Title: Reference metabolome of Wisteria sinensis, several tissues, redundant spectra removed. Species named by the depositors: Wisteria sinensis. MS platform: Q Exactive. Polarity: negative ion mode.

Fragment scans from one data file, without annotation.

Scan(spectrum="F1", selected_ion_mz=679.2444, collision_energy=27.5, peak_mz=[59.0125,71.0125,75.0075,85.0283,113.0233,249.0614,267.0721,269.0453,499.1827,679.2454], RelativeIntensity=[47,38,17,27,39,15,55,19,37,100])

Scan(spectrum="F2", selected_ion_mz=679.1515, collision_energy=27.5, peak_mz=[59.0125,96.9589,113.0233,273.1246,284.0325,285.0400,335.1246,517.1925,635.1613,636.1655], RelativeIntensity=[26,35,12,11,95,100,39,28,92,12])

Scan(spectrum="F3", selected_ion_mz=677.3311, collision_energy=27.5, peak_mz=[59.0124,61.9869,70.9262,78.9577,96.9587,113.0236,152.9946,211.1336,447.2252,595.2731], RelativeIntensity=[62,30,41,50,24,20,44,100,19,21])

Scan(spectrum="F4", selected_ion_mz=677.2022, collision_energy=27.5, peak_mz=[293.2124,327.2171,481.1510,540.1637,555.1888,556.1906,572.1552,641.2261,642.2292,677.2021], RelativeIntensity=[22,6,14,4,28,5,6,25,7,100])

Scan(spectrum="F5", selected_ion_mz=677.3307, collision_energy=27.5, peak_mz=[59.0125,78.9578,171.1016,209.1184,211.1332,212.1361,447.2246,623.3419,641.3521,677.3348], RelativeIntensity=[19,9,8,8,100,10,15,22,10,31])

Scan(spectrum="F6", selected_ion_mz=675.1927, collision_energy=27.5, peak_mz=[85.0281,93.0333,119.0491,163.0391,173.0447,191.0553,327.0871,337.0927,501.1403,675.1926], RelativeIntensity=[6,17,18,25,27,100,28,12,22,26])

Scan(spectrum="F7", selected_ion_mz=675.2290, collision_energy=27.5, peak_mz=[59.0125,70.0592,107.0125,133.0284,151.0028,183.1382,227.1283,285.0402,286.0438,389.1814], RelativeIntensity=[4,3,3,9,5,8,22,100,7,7])

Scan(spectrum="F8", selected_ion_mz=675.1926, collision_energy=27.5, peak_mz=[93.0333,96.9588,119.0491,163.0392,173.0447,175.0391,191.0554,337.0928,501.1402,675.1907], RelativeIntensity=[38,18,88,61,26,19,100,17,37,54])

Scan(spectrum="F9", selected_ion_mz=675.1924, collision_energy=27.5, peak_mz=[85.0282,93.0333,111.0440,119.0490,163.0391,173.0446,191.0552,327.0869,501.1400,675.1927], RelativeIntensity=[12,18,5,22,16,22,100,18,12,16])

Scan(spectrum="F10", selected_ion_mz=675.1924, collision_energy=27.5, peak_mz=[85.0282,93.0333,119.0491,163.0392,173.0446,191.0553,265.0868,327.0872,501.1397,675.1923], RelativeIntensity=[12,32,11,8,13,100,8,46,19,28])

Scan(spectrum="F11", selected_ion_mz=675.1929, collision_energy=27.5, peak_mz=[93.0333,119.0491,143.0492,173.0447,191.0553,265.0867,327.0871,328.0902,501.1404,675.1926], RelativeIntensity=[24,9,12,11,74,17,100,8,16,16])

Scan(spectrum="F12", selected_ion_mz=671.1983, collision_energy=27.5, peak_mz=[137.0234,149.0234,164.0469,175.0027,190.0263,205.0499,223.0605,303.0870,367.1030,671.1964], RelativeIntensity=[48,41,31,34,88,100,66,30,63,29])
